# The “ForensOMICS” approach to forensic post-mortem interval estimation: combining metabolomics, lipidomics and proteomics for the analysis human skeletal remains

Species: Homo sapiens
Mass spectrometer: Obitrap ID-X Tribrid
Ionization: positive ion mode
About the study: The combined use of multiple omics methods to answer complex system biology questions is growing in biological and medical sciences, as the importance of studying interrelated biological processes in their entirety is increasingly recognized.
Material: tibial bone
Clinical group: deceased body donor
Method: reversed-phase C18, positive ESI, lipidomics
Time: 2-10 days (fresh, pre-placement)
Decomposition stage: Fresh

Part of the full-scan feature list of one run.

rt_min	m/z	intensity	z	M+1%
1.82	612.3753	9.5e5	1	42
1.86	521.8298	1.0e6	-	-
1.87	543.3412	1.6e6	2	66
1.89	521.3283	1.9e6	1	16
1.90	936.5688	2.4e6	1	64
1.90	499.3155	1.8e6	2	45
1.90	980.5952	1.4e6	1	71
1.90	705.4384	7.8e5	-	-
1.90	661.4121	7.6e5	-	-
1.90	356.3535	7.4e5	-	-
1.90	683.4251	6.9e5	2	95
1.94	512.4168	3.8e6	1	34
1.94	892.5424	3.1e6	1	50
1.94	556.4428	2.8e6	1	33
1.94	600.4691	2.5e6	1	32
1.94	452.3960	2.4e6	1	21
1.94	424.3647	2.4e6	1	23
1.94	408.3698	2.4e6	1	30
1.94	595.3727	2.0e6	2	50
1.94	496.4224	1.8e6	1	27
1.94	639.3990	1.6e6	2	69
1.94	540.4484	1.4e6	-	-
1.94	617.3855	1.2e6	2	105
1.94	364.3434	1.1e6	1	15
1.94	356.2806	1.1e6	-	-
1.94	661.9137	1.0e6	2	45
1.94	1096.7938	9.4e5	-	-
1.94	593.0894	8.6e5	-	-
1.94	905.6975	8.3e5	-	-
1.94	488.3266	8.3e5	-	-
1.94	636.4002	8.2e5	-	-
1.94	473.3465	7.8e5	-	-
1.94	680.4262	7.7e5	1	28
1.94	567.3627	7.6e5	-	-
1.94	637.1157	7.3e5	-	-
1.94	510.4378	6.5e5	-	-
1.95	760.4640	4.3e6	1	46
1.95	468.3907	3.3e6	1	29
1.95	573.3592	1.6e6	2	71
1.95	800.5618	1.0e6	-	-
